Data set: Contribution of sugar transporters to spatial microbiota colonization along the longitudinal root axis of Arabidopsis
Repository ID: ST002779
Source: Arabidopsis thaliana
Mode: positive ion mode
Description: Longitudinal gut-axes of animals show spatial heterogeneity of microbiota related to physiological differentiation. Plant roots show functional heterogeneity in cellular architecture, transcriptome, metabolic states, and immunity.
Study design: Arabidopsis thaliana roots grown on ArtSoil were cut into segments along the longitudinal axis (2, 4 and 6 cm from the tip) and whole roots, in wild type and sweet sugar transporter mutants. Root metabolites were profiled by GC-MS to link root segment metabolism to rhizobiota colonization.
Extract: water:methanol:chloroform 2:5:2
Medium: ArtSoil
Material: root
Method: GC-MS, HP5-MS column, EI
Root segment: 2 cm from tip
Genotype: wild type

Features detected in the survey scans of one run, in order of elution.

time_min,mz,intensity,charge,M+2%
7.77,71.084,2.8e3,-,-
7.78,117.071,1.1e4,-,-
7.80,230.192,2.7e3,-,-
7.80,127.021,1.8e4,-,-
7.80,108.023,1.7e4,-,-
7.80,195.034,1.6e4,-,-
7.80,75.103,1.4e4,-,-
7.80,61.011,1.3e4,-,-
7.80,143.011,1.2e4,-,-
7.80,88.018,1.1e4,-,-
7.80,70.019,9.2e3,-,-
7.80,131.071,8.8e3,-,-
7.80,126.014,8.5e3,-,-
7.80,64.011,8.3e3,-,-
7.80,80.995,7.6e3,1,-
7.80,198.024,7.0e3,-,-
7.80,200.067,6.9e3,1,-
7.80,232.038,6.7e3,1,-
7.80,109.013,6.1e3,-,-
7.80,227.053,5.5e3,-,-
7.80,88.053,4.4e3,-,-
7.80,185.156,3.0e3,-,-
7.80,95.031,2.7e3,-,-
7.80,92.033,2.4e3,-,-
7.80,78.095,2.4e3,-,-
7.80,183.029,2.3e3,-,-
7.80,89.030,2.1e3,-,-
7.80,154.009,2.0e3,-,-
7.80,107.016,1.5e4,-,-
7.80,100.020,6.8e3,-,-
7.80,120.029,5.0e3,-,-
7.80,71.030,4.2e3,-,-
7.80,158.061,3.9e3,-,-
7.80,86.034,3.9e3,-,-
7.80,121.032,3.2e3,-,-
7.80,90.018,2.8e3,-,-
7.80,103.997,2.7e3,-,-
7.80,62.002,2.3e3,-,-
7.80,132.061,2.3e3,-,-
7.80,96.005,2.2e3,-,-
7.80,105.022,2.2e3,-,-
7.80,83.022,2.0e3,-,-
7.81,215.141,2.6e3,-,-
7.84,265.015,9.8e3,-,-
7.84,207.028,7.7e3,-,-
7.84,248.984,7.4e3,1,23
7.84,190.998,3.1e3,1,-
7.84,266.015,3.0e3,-,-
7.84,267.012,2.4e3,1,-
7.84,208.029,2.0e3,-,-
7.85,156.044,3.7e3,-,-
7.86,85.099,2.1e3,-,-
7.87,86.057,2.2e3,-,-
7.91,169.029,6.9e3,-,-
7.91,193.100,2.8e3,1,-
7.93,131.035,4.1e3,-,-
7.95,169.028,4.3e3,1,-
7.96,227.110,3.3e3,-,-
7.99,159.117,3.8e3,1,-
8.04,284.044,1.2e4,-,-
8.04,190.999,8.1e3,1,33
8.04,250.989,6.9e3,-,-
8.04,117.023,5.6e3,-,-
8.04,209.024,3.7e3,-,-
8.04,299.058,2.8e3,1,-
8.04,176.985,2.0e3,-,-
8.04,131.033,1.2e4,-,-
8.04,74.046,1.2e4,-,-
8.04,190.084,7.1e3,-,-
8.04,133.040,6.3e3,-,-
8.04,249.984,6.3e3,-,-
8.04,208.028,5.7e3,-,-
8.04,150.050,4.9e3,-,-
8.04,173.058,4.4e3,-,-
8.04,205.016,4.2e3,-,-
8.04,132.032,4.2e3,-,-
8.04,285.041,3.9e3,-,-
8.04,191.081,3.9e3,-,-
8.04,146.079,3.7e3,-,-
8.04,353.083,3.5e3,1,30
8.04,151.042,2.7e3,-,-
8.04,373.112,2.3e3,-,-
8.05,171.074,1.7e4,1,-
8.05,130.061,5.2e3,-,-
8.05,99.036,5.0e3,-,-
8.05,66.020,4.9e3,-,-
8.05,100.019,2.8e3,-,-
8.05,233.098,2.4e3,-,-
8.06,174.110,1.4e4,1,10
8.07,86.040,3.3e3,-,-
8.07,110.019,1.0e4,1,-
8.07,155.040,9.3e3,1,-
8.07,158.006,4.5e3,-,-
8.07,98.040,3.7e3,-,-
8.07,128.029,2.7e3,-,-
8.07,201.025,2.3e3,-,-
8.07,115.998,2.2e3,-,-
8.08,186.000,6.3e3,1,-
8.10,221.079,2.8e3,1,19
8.11,71.085,2.6e3,-,-
8.15,180.080,4.6e3,1,-
8.15,106.063,3.8e3,-,-
8.15,117.070,1.5e4,-,-
8.15,101.039,5.4e3,-,-
8.16,131.085,9.7e3,-,-
8.16,116.062,5.9e3,-,-
8.16,89.039,3.6e3,-,-
8.16,191.088,2.1e3,-,-
8.16,100.073,3.7e3,-,-
8.19,194.071,4.2e3,-,-
8.19,193.064,2.0e3,-,-
8.20,147.170,4.0e3,-,-
8.20,210.998,4.1e3,-,-
8.21,336.038,1.5e4,1,8
8.21,241.042,6.7e3,-,-
8.21,225.046,2.3e3,1,-
8.21,227.027,3.3e3,-,-
8.21,337.037,2.9e3,-,-
8.23,71.084,4.1e3,1,-
8.25,217.067,2.5e3,-,-
8.27,326.961,2.2e3,-,-
8.27,415.026,2.0e3,-,-
8.29,115.052,2.3e3,-,-
8.29,190.167,6.7e3,1,2
8.29,91.052,4.0e3,1,-
8.29,65.037,2.9e3,-,-
8.29,131.078,2.0e3,-,-
8.29,119.082,2.0e3,1,-
8.29,117.066,2.2e3,-,-
8.30,64.027,2.0e3,-,-
8.32,132.081,1.8e4,-,-
8.32,74.046,4.3e3,-,-
8.32,144.045,3.7e3,-,-
8.32,100.020,2.1e3,-,-
8.32,71.084,5.2e3,-,-
8.33,85.100,5.7e3,1,-
8.33,69.068,3.2e3,-,-
8.34,131.045,7.2e3,-,-
8.34,129.035,6.9e3,-,-
8.34,67.053,2.7e3,-,-
8.34,72.038,2.4e3,-,-
8.36,228.062,6.5e3,-,-
8.36,110.019,3.1e3,1,-
8.37,130.066,3.7e3,-,-
8.38,131.085,7.2e3,-,-
8.39,186.090,3.2e3,-,-
8.39,103.017,3.3e3,-,-
8.42,131.083,3.5e3,-,-
8.42,143.085,2.7e3,-,-
8.44,110.019,3.0e3,-,-
8.44,86.040,1.2e4,1,4
8.44,100.055,9.9e3,-,-
8.44,133.046,4.5e3,-,-
8.44,130.060,4.1e3,-,-
8.44,262.141,2.5e3,-,-
8.45,131.036,4.8e3,-,-
8.45,259.074,3.7e3,-,-
8.50,158.132,8.8e3,1,-
8.51,71.084,1.2e4,-,-
8.51,83.083,2.0e3,-,-
8.52,85.099,8.3e3,-,-
8.52,69.068,3.4e3,-,-
8.52,70.075,3.4e3,-,-
8.52,99.114,2.3e3,-,-
8.52,84.088,2.3e3,-,-
8.53,161.062,4.6e3,-,-
8.53,119.995,1.6e4,-,-
8.53,130.070,1.4e4,-,-
8.53,229.027,1.4e4,-,-
8.53,91.052,1.4e4,-,-
8.53,103.970,1.3e4,-,-
8.53,373.082,1.1e4,1,23
8.53,287.032,9.2e3,-,-
8.53,174.085,8.7e3,-,-
8.53,138.981,8.4e3,-,-
8.53,128.063,8.4e3,-,-
8.53,120.028,8.4e3,-,-
8.53,163.967,8.2e3,-,-
8.53,101.993,7.9e3,-,-
8.53,100.994,7.8e3,-,-
8.53,164.058,7.5e3,-,-
8.53,103.997,7.4e3,-,-
8.53,263.126,7.1e3,-,-
8.53,87.022,6.6e3,-,-
8.53,317.240,6.1e3,-,-
8.53,73.330,6.0e3,-,-
8.53,162.049,5.7e3,-,-
8.53,105.978,5.3e3,-,-
8.53,311.067,5.1e3,-,-
8.53,198.969,5.1e3,-,-
8.53,160.062,4.3e3,-,-
8.53,62.010,4.3e3,-,-
8.53,99.022,4.3e3,-,-
8.53,96.003,4.1e3,-,-
8.53,309.482,3.9e3,-,-
8.53,73.373,3.6e3,-,-
8.53,88.031,3.5e3,-,-
8.53,236.957,3.3e3,-,-
8.53,359.032,3.0e3,-,-
8.53,173.076,2.9e3,-,-
8.53,86.045,2.8e3,-,-
8.53,73.413,2.8e3,-,-
8.53,114.032,2.7e3,-,-
8.53,219.240,2.7e3,-,-
8.53,96.994,2.6e3,-,-
8.53,99.057,2.4e3,-,-
8.53,107.967,2.4e3,-,-
8.53,84.026,2.4e3,-,-
8.53,293.927,2.2e3,-,-
8.53,89.951,2.0e3,-,-
8.53,87.060,1.8e4,-,-
8.53,88.950,1.8e4,-,-
8.53,195.993,1.7e4,-,-
8.53,239.063,1.7e4,1,-
8.53,60.031,1.6e4,-,-
8.53,177.983,1.3e4,-,-
8.53,175.002,1.2e4,-,-
8.53,86.972,1.1e4,-,-
8.53,90.941,1.1e4,-,-
8.53,179.970,1.1e4,-,-
8.53,160.984,1.0e4,-,-
8.53,137.973,9.8e3,-,-
8.53,308.952,9.6e3,-,-
8.53,66.020,9.4e3,-,-
8.53,306.949,9.2e3,-,-
8.53,154.985,9.0e3,-,-
8.53,125.994,8.6e3,-,-
8.53,121.982,8.0e3,-,-
8.53,251.980,7.9e3,-,-
8.53,297.050,7.5e3,-,-
8.53,238.972,7.4e3,-,-
8.53,128.062,7.1e3,-,-
8.53,62.998,5.4e3,-,-
8.53,134.150,5.3e3,-,-
8.53,106.013,5.2e3,-,-
8.53,311.062,5.1e3,-,-
8.53,108.953,5.1e3,-,-
8.53,143.035,4.9e3,-,-
8.53,154.006,4.9e3,-,-
8.53,237.047,4.7e3,-,-
8.53,197.982,4.5e3,-,-
8.53,387.132,4.4e3,-,-
8.53,158.972,4.3e3,-,-
8.53,282.029,3.5e3,-,-
8.53,83.029,3.4e3,-,-
8.53,73.393,3.0e3,-,-
8.53,314.635,3.0e3,-,-
8.53,88.057,2.8e3,-,-
8.53,111.975,2.7e3,-,-
8.53,161.981,2.6e3,-,-
8.53,87.976,2.3e3,-,-
8.53,295.032,2.2e3,-,-
8.54,175.976,1.0e4,-,-
8.54,281.034,2.5e3,-,-
8.54,415.025,2.5e3,-,-
8.58,175.056,4.6e3,1,-
8.58,217.095,2.7e3,-,-
8.60,71.084,3.9e3,1,-
8.60,85.099,2.3e3,-,-
8.61,173.059,2.0e3,-,-
8.64,110.019,2.1e3,1,-
8.65,228.062,4.0e3,-,-
8.65,184.037,2.5e3,-,-
8.65,131.080,2.3e3,-,-
8.66,183.043,3.9e3,-,-
8.66,71.084,3.3e3,-,-
8.68,341.011,9.5e3,1,20
8.68,429.079,4.4e3,-,-
8.68,430.079,2.2e3,-,-
8.69,231.082,3.3e3,-,-
8.70,136.055,5.5e3,1,-
8.70,106.026,2.5e3,-,-
8.70,180.044,8.2e3,-,-
8.74,130.065,9.6e3,-,-
8.74,117.070,6.4e3,-,-
8.74,219.105,5.9e3,1,-
8.74,146.095,3.2e3,-,-
8.74,158.132,5.3e3,-,-
8.75,71.084,3.2e3,-,-
8.75,85.099,2.4e3,-,-
8.81,69.068,2.8e3,-,-
8.81,71.084,2.6e3,-,-
8.81,85.099,2.4e3,1,-
8.85,110.019,3.0e3,-,-
8.89,276.119,6.7e3,1,11
8.89,248.125,1.8e4,1,14
8.89,86.040,1.2e4,1,-
8.89,100.055,5.5e3,-,-
8.90,133.042,5.6e3,-,-
8.90,130.060,3.1e3,-,-
8.90,69.068,3.3e3,-,-
8.91,172.052,1.1e4,-,-
8.91,129.034,8.6e3,-,-
8.91,133.011,5.5e3,-,-
8.91,173.058,4.9e3,-,-
8.91,150.052,4.6e3,-,-
8.91,61.010,4.2e3,-,-
8.91,113.039,2.6e3,-,-
8.91,151.042,2.9e3,-,-
8.91,72.038,2.6e3,-,-
8.97,190.997,1.7e4,-,-
8.97,250.966,1.6e4,-,-
8.97,266.994,1.6e4,-,-
8.97,413.049,1.5e4,1,33
8.97,248.983,1.2e4,-,-
8.97,294.934,1.2e4,-,-
8.97,359.020,1.1e4,1,27
8.97,133.043,7.9e3,-,-
8.97,323.000,7.2e3,-,-
8.97,192.994,7.0e3,-,-
8.97,222.932,6.9e3,-,-
8.97,117.018,6.9e3,-,-
8.97,328.976,6.7e3,1,-
8.97,397.018,6.2e3,-,-
8.97,252.972,5.7e3,-,-
8.97,380.986,5.2e3,1,-
8.97,295.934,4.7e3,-,-
8.97,399.026,4.7e3,1,24
8.97,264.999,4.6e3,-,-
8.97,308.960,4.5e3,-,-
8.97,191.997,4.1e3,-,-
8.97,281.044,4.1e3,-,-
8.97,251.965,4.0e3,-,-
8.97,267.993,3.8e3,-,-
8.97,262.997,3.8e3,-,-
8.97,176.982,3.5e3,-,-
8.97,249.983,3.2e3,-,-
8.97,162.989,3.1e3,2,-
8.97,280.921,2.9e3,-,-
8.97,398.019,2.8e3,-,-
8.97,382.996,2.7e3,-,-
8.97,182.982,2.6e3,-,-
8.97,292.956,2.5e3,-,-
8.97,238.957,2.2e3,-,-
8.97,85.044,2.2e3,-,-
8.97,282.934,2.2e3,-,-
8.97,153.991,2.1e3,-,-
8.97,306.962,2.1e3,-,-
8.97,132.034,2.0e3,-,-
8.97,131.032,9.6e3,-,-
8.97,236.950,5.5e3,-,-
8.97,339.003,5.0e3,-,-
8.97,205.012,4.6e3,1,-
8.97,75.103,4.3e3,-,-
8.97,296.937,3.9e3,1,21
8.97,268.987,3.8e3,-,-
8.97,234.967,2.7e3,-,-
8.97,154.980,2.7e3,2,-
8.97,87.061,2.5e3,-,-
8.97,323.995,2.4e3,-,-
8.97,85.045,2.3e3,-,-
8.97,282.929,2.2e3,1,31
8.98,240.081,2.8e3,-,-
8.98,240.083,2.0e3,-,-
9.01,70.075,2.0e3,-,-
9.01,224.103,1.5e4,1,-
9.01,90.033,1.3e4,-,-
9.01,78.022,1.2e4,-,-
9.01,267.107,1.0e4,1,-
9.01,110.019,9.6e3,-,-
9.01,132.060,7.3e3,-,-
9.01,71.084,7.1e3,1,-
9.01,108.023,6.7e3,1,-
9.01,85.099,4.4e3,1,-
9.01,130.065,3.9e3,-,-
9.01,185.105,3.6e3,-,-
9.01,63.005,3.3e3,-,-
9.01,83.070,3.3e3,-,-
9.01,84.041,3.2e3,-,-
9.01,118.045,3.2e3,-,-
9.01,150.051,2.6e3,-,-
9.01,204.097,2.4e3,-,-
9.01,107.016,2.4e3,-,-
9.01,114.071,2.4e3,-,-
9.01,98.038,2.2e3,-,-
9.01,68.050,2.1e3,-,-
9.01,350.117,2.1e3,-,-
9.01,83.028,2.0e3,-,-
9.01,112.052,1.7e4,1,-
9.01,60.024,7.5e3,-,-
9.01,223.094,4.3e3,-,-
9.01,64.011,2.5e3,-,-
9.01,120.059,2.5e3,-,-
9.01,254.109,2.4e3,-,-
9.01,142.101,2.2e3,-,-
9.01,226.087,2.0e3,-,-
9.09,429.075,2.4e3,-,-
9.09,221.078,2.2e3,-,-
9.11,71.084,2.3e3,-,-
9.14,100.055,3.7e3,-,-
9.14,202.065,3.2e3,1,-
9.14,186.050,3.0e3,-,-
9.14,227.076,1.3e4,1,4
9.16,130.044,1.1e4,-,-
9.16,221.079,4.9e3,-,-
9.16,91.054,2.9e3,-,-
9.16,72.038,2.7e3,-,-
9.16,151.033,2.7e3,-,-
9.16,102.047,1.6e4,-,-
9.16,103.054,1.6e4,-,-
